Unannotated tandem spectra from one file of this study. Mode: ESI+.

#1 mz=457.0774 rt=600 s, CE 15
# large (above 15% of base peak)
214.9980 233.0083 275.0193 293.0306 397.0433 416.0167
# small (below 15%)
177.0547 186.1668 187.0027 205.0135 247.0244 263.0883 299.0556 337.0247 355.0351 415.0558 434.0257 457.0731

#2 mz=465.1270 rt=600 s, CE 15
# large (above 15% of base peak)
313.1425 344.1066 465.1272
# small (below 15%)
56.0317 77.9243 147.8491 263.0286 289.0704 289.1053 291.8000 298.1197 330.1524 345.0240 415.8612 419.0278 454.0094

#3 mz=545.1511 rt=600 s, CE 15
# large (above 15% of base peak)
177.0548
# small (below 15%)
62.9638 132.9532 178.2267 216.9032 228.0234 236.1329 294.9846 332.7089 353.0884 365.8806 369.1175 509.2266 541.8345

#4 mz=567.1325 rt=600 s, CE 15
# large (above 15% of base peak)
391.1000
# small (below 15%)
567.1329

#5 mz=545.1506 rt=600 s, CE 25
# large (above 15% of base peak)
177.0548
# small (below 15%)
178.2279 243.1716

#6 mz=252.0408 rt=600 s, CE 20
# large (above 15% of base peak)
163.9882 181.9989 205.9991 208.0144 228.9131 228.9257 235.0623 252.0408
# small (below 15%)
135.9572 137.9645 161.9721 179.9830 200.9194 210.9034 223.9046 229.0385 241.9144 250.0256

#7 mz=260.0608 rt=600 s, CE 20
# large (above 15% of base peak)
202.0173 218.0486 236.9833 260.0593
# small (below 15%)
86.9260 97.0286 101.0004 122.0272 154.0327 156.0116 172.0432 173.9678 184.0065 186.0497 214.0538 236.0221 242.0486 254.9945

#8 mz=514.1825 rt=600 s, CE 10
# large (above 15% of base peak)
514.1823
# small (below 15%)
338.1499

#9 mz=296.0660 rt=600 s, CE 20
# large (above 15% of base peak)
208.0142 252.0408 296.0673
# small (below 15%)
54.9646 132.0585 135.0680 145.9626 163.0968 169.2184 209.1022 243.0534 254.9485 255.0542 264.1215 272.9632 273.0658 294.0524

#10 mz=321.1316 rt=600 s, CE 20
# large (above 15% of base peak)
321.1317
# small (below 15%)
84.9599 92.8885 98.9844 104.8607 133.8242 174.0086 178.2276 223.0288 233.0694 256.8457 256.9093 271.1944 277.0968 279.0169 279.0338 303.1428 315.1200

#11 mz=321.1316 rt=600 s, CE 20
# large (above 15% of base peak)
321.1318
# small (below 15%)
149.9703 233.0702 236.0385 239.0071 254.0490 256.8453 256.9101 257.0933 277.0963 279.9793 280.0121 280.0294 297.9680 297.9890 298.0215 298.0382 303.1412

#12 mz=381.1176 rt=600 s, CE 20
# large (above 15% of base peak)
205.0836 381.1202
# small (below 15%)
169.1335 181.0107 199.0217 205.0470 217.0316 223.9995 235.0822 260.0953 266.0112 269.1852 317.1895 318.1557 329.8297 337.0936 353.1277 357.8265

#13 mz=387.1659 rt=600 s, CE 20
# large (above 15% of base peak)
185.0926 193.1225 211.1311 387.1628
# small (below 15%)
157.0975 175.1120 175.1490 177.0548 195.0655 210.0764 211.0797 272.1399 296.0152 300.0526 316.1300 318.0638 346.0574 369.1569

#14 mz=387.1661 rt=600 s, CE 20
# large (above 15% of base peak)
211.1310 387.1630
# small (below 15%)
157.0979 175.1483 185.0929 193.1228 193.1330 195.0651 207.0162 269.8026 272.1404

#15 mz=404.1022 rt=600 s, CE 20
# large (above 15% of base peak)
228.0691 404.1011
# small (below 15%)
113.1089 121.0153 151.9099 191.1075 192.1099 193.0855 204.2364 208.0139 210.1490 228.1017 251.1390 276.3441 317.0968 360.6833

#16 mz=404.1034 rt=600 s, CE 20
# large (above 15% of base peak)
228.0690 404.1016
# small (below 15%)
98.0774 113.0047 178.2251 210.1493 231.8771 232.9286 260.8100 359.9904 374.3468

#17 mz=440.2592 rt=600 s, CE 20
# large (above 15% of base peak)
114.0666
# small (below 15%)
224.9651 238.2583 264.1231 321.2058 322.1185 335.0454 352.3535 353.0561 400.9502

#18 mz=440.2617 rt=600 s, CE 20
# large (above 15% of base peak)
114.0666
# small (below 15%)
353.0551 395.0683 413.0773

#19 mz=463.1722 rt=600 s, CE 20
# large (above 15% of base peak)
182.0968
# small (below 15%)
75.0316 147.0992 233.1346 263.0520 278.1495 287.0906 287.1397 332.2131 371.0442 378.2644 390.1117 403.1281 422.0998 439.8448 454.1351 457.7844 463.1713

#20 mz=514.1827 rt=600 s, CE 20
# large (above 15% of base peak)
338.1498 514.1817
# small (below 15%)
60.0241 112.1132 133.9142 153.1043 198.1971 198.2078 199.8520 228.7427 297.3705 319.0358 338.1093 347.1595 354.8515 452.4004

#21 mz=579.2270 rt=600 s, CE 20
# large (above 15% of base peak)
579.2267
# small (below 15%)
79.8748 82.9095 125.8923 136.9627 178.2257 219.0450 220.0434 281.0337 299.1808 306.1000 394.4113 438.1489 503.8221 538.4686 551.2308 551.5433 561.2149

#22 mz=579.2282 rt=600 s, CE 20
# large (above 15% of base peak)
365.1491 410.1537 421.1219 551.2316 579.2267
# small (below 15%)
142.8727 162.0872 183.1122 244.1295 294.0938 313.1499 336.1048 383.9979 396.1161 423.1371 438.1466 463.9046 533.2313

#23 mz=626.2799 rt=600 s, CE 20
# large (above 15% of base peak)
291.1452 336.1442
# small (below 15%)
57.9594 128.9967 190.9024 213.1231 258.7476 270.8915 285.8835 320.9126 334.2935 344.9102 407.7782 414.2336 481.2393 495.8426 518.7339

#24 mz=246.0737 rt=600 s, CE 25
# large (above 15% of base peak)
228.1232 246.0739
# small (below 15%)
83.8696 84.9601 119.9730 151.9196 158.0632 163.0022 168.1019 171.1802 200.1069 204.9287 205.0169 218.1171 222.7619 228.1021 237.1354 241.0377

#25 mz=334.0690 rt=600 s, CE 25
# large (above 15% of base peak)
135.0554 254.0930 319.0451 334.0686
# small (below 15%)
100.1108 115.1281 140.0531 144.9500 148.9174 153.0249 167.0276 192.9805 200.0202 265.0385 271.0783 286.0653 307.8554 310.9769

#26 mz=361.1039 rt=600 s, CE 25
# large (above 15% of base peak)
185.0714 361.1039

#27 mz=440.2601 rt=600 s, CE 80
# large (above 15% of base peak)
114.0663
# small (below 15%)
56.9649 84.9597 91.0540 178.2276 182.0952 196.8884 197.0486 225.0600 231.7897 284.7654 290.9652 297.2336 340.7756 345.8237 381.9413 383.2871 383.4439

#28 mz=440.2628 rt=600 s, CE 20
# large (above 15% of base peak)
114.0664
# small (below 15%)
353.0543 381.1228 395.0656 413.0755 417.0311

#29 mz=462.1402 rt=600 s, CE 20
# large (above 15% of base peak)
177.0545 453.1333 462.1383
# small (below 15%)
101.1210 132.0117 178.2268 214.1329 233.9472 277.2424 287.7265 299.1060 354.7025 395.2435 398.1590 421.1011 431.1381 448.1403 454.1258

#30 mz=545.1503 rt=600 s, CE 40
# large (above 15% of base peak)
177.0548
# small (below 15%)
114.0661 163.0389 178.2133 201.9383 274.0579 313.3102 369.1220 411.2248 514.6560

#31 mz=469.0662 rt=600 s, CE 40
# large (above 15% of base peak)
247.0281 265.0389 283.0494 293.0338 293.1362
# small (below 15%)
114.0374 144.9814 167.0019 185.0124 197.0122 245.0120 254.8015 275.0237 275.1035 307.0496 335.0447 371.9895 436.7660

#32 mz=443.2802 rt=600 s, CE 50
# large (above 15% of base peak)
117.0852
# small (below 15%)
56.9648 70.0650 73.9811 81.9623 82.0276 84.9598 102.0466 136.9762 162.9919 193.9653 238.2771 249.0785 267.0895 269.0073 311.0143 314.0124 419.1579

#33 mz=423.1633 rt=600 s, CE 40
# large (above 15% of base peak)
247.1310 265.0388
# small (below 15%)
144.9812 147.1171 167.0014 185.0122 199.0214 246.1131 247.0279 247.0945 248.9852 268.0135 275.0230 283.0491 293.0340 301.9194 308.1595

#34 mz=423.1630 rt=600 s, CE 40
# large (above 15% of base peak)
247.1304
# small (below 15%)
108.8686 129.0655 156.1171 177.0545 185.0118 187.0357 220.0969 229.1201 246.1135 247.0280 247.0942 248.9842 265.0388 283.0486 293.0332 308.1585 320.9733

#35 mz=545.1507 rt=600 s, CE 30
# large (above 15% of base peak)
177.0547
# small (below 15%)
89.8667 100.9556 243.1702 265.7918 297.0652 344.9080 383.1356 454.7765 467.9279 494.4727 538.6259

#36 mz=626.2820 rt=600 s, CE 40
# large (above 15% of base peak)
151.0390 168.1019 186.1125 291.1451 336.1441
# small (below 15%)
70.0652 84.0810 123.0666 129.1024 213.1234 230.1164 261.0982

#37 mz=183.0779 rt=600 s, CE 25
# large (above 15% of base peak)
113.9639 126.0439 139.0517 161.0649 183.0781
# small (below 15%)
113.0361 117.0387 119.0018 131.9744 141.9588 148.0570 152.0596 159.9694 163.0280 181.0386

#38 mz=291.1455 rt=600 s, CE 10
# large (above 15% of base peak)
291.1452

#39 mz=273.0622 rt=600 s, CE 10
# large (above 15% of base peak)
273.0622
# small (below 15%)
272.2587 273.0972 273.1230 273.1479 273.1675 273.1850 273.2216 273.2593

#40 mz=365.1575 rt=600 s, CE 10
# large (above 15% of base peak)
365.1573

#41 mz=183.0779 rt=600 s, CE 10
# large (above 15% of base peak)
183.0781
# small (below 15%)
113.9640 131.9745 141.9589 159.9695 161.0650

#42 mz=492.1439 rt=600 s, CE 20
# large (above 15% of base peak)
316.1117 492.1438
# small (below 15%)
182.0636

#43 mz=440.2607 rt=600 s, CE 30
# large (above 15% of base peak)
114.0664

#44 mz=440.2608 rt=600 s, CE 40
# large (above 15% of base peak)
114.0664

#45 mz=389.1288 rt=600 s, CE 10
# large (above 15% of base peak)
389.1288
# small (below 15%)
213.0239 213.0679 213.1121 257.0500 301.0760 327.2015 328.2051 329.0536 345.1020 371.1183

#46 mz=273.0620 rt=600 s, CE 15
# large (above 15% of base peak)
273.0620
# small (below 15%)
249.8804

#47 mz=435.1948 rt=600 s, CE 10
# large (above 15% of base peak)
183.0801 328.0999 435.1946
# small (below 15%)
72.0801 90.0908 162.0213 167.0852 178.2287 184.0832 199.0571 205.0967 256.1694 329.1031

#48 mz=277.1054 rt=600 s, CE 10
# large (above 15% of base peak)
277.1066
# small (below 15%)
130.0502 148.0252 233.0697 235.9861 236.0229 254.0331 259.1338

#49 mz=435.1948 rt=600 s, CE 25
# large (above 15% of base peak)
90.0908 183.0800 199.0572
# small (below 15%)
72.0803 130.0494 155.0851 162.0215 165.0696 167.0851 184.0833 197.0414 200.0607 328.1000

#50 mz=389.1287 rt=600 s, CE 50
# large (above 15% of base peak)
116.9663 142.9819 156.9977 168.9976 185.0710 187.0082 213.0238
# small (below 15%)
73.0285 89.0598 98.9558 130.9818 138.9870 139.9823 160.9925 183.0134 210.0239 231.0546 257.0496

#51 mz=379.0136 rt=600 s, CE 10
# large (above 15% of base peak)
379.0137
# small (below 15%)
219.9953 301.0359 319.0469 345.0256 361.0036

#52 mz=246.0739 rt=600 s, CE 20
# large (above 15% of base peak)
246.0740
# small (below 15%)
116.0529 144.9921 163.0027 178.2255 181.9734 218.1176 228.1021 228.1237 229.1052

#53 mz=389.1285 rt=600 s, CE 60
# large (above 15% of base peak)
116.9663 142.9819 156.9976 168.9976 185.0710 187.0081
# small (below 15%)
73.0285 80.9453 98.9557 130.9820 138.9871 139.9819 140.9660 154.9818 160.9922 183.0130 213.0236 213.0431

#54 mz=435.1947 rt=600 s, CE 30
# large (above 15% of base peak)
90.0908 155.0850 183.0800 199.0572
# small (below 15%)
55.0172 72.0802 88.0387 130.0494 162.0214 165.0693 167.0850 184.0833 188.0703 197.0414 200.0605 328.1003

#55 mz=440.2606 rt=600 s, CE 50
# large (above 15% of base peak)
114.0663

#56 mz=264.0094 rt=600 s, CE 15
# large (above 15% of base peak)
184.0525 264.0094
# small (below 15%)
208.0315

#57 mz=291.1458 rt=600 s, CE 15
# large (above 15% of base peak)
291.1451
# small (below 15%)
168.1022 169.1054 174.9803 178.2268 202.9753 230.8903 245.0696 248.9002 263.0803

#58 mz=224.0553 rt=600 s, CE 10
# large (above 15% of base peak)
149.0230
# small (below 15%)
141.9583 150.0263 159.9689 182.9851 200.9725 224.0555

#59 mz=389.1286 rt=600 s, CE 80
# large (above 15% of base peak)
116.9663 142.9819
# small (below 15%)
56.9650 63.9423 80.9452 98.9557 130.9820 139.9823 140.0496 154.9818 156.9976 167.0603 168.9976 185.0710

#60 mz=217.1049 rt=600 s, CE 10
# large (above 15% of base peak)
217.1050

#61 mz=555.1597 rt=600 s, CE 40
# large (above 15% of base peak)
233.0700 277.0962 379.1278
# small (below 15%)
189.0437 207.0539 247.0851 251.0810 259.0863 291.1116 321.1223 335.1377

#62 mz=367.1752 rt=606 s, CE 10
# large (above 15% of base peak)
191.1420 343.8804 367.1754
# small (below 15%)
173.1313 191.0676 192.0643 192.1454 303.9794 321.1216 321.9897 325.8699 326.9959 327.0863 327.1113 335.0422 344.8811 345.0967 345.1223

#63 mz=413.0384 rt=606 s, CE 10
# large (above 15% of base peak)
413.0385
# small (below 15%)
52.9746 123.8378 138.1581 218.7476 235.9760 237.0754 271.2206 285.8924 340.1450 351.0342 377.0358 389.3005 395.0286 395.0652 395.1363 405.1742

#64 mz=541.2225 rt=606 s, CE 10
# large (above 15% of base peak)
541.2226
# small (below 15%)
210.1856 218.1831 218.8497 291.1455 352.7820 420.2032

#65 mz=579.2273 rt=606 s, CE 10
# large (above 15% of base peak)
579.2260
# small (below 15%)
64.9397 66.9837 178.2256 179.9605 180.9342 246.0957 287.9832 290.0654 340.7362 355.2534 368.0154 393.6557 423.6826 437.0106 438.5266 519.6068

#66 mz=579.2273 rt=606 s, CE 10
# large (above 15% of base peak)
579.2258
# small (below 15%)
54.0321 104.1046 169.9192 238.7535 279.1000 327.9506 377.1769 465.1913 514.2669 537.3810 542.1795 575.3336

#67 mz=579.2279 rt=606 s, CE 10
# large (above 15% of base peak)
579.2263
# small (below 15%)
51.0400 115.8734 174.1956 178.2259 288.0733 297.2406 433.0236 447.9229 477.4034 477.5188 554.4221

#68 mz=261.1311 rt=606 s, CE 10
# large (above 15% of base peak)
261.1311

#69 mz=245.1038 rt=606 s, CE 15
# large (above 15% of base peak)
245.1039
# small (below 15%)
228.1025

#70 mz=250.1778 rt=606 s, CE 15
# large (above 15% of base peak)
58.0654 250.1779
# small (below 15%)
122.0260

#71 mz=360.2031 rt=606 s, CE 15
# large (above 15% of base peak)
360.2025
# small (below 15%)
53.0237 129.0748 149.0604 152.1180 158.9712 178.0355 184.0963 213.1242 236.7314 241.1072 245.1289 247.7735 283.1167 301.0359 319.0501 319.9761 336.8957

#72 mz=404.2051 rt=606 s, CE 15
# large (above 15% of base peak)
291.1458
# small (below 15%)
344.1103

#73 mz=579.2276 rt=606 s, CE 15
# large (above 15% of base peak)
579.2267
# small (below 15%)
65.8954 68.8971 76.9885 148.8796 207.8712 255.8142 282.0044 294.0927 329.8840 336.8638 360.6931 367.9675 395.9861 480.1579 499.4812 516.2469 545.0722

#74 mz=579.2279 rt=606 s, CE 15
# large (above 15% of base peak)
579.2260
# small (below 15%)
56.0187 77.9867 184.9823 185.0532 326.8365 345.8192 386.1461 438.8395 457.8126 551.2331 561.2150

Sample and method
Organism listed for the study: Homo sapiens
Title: Recurrent unidentified spectra of human urine (consensus spectra)
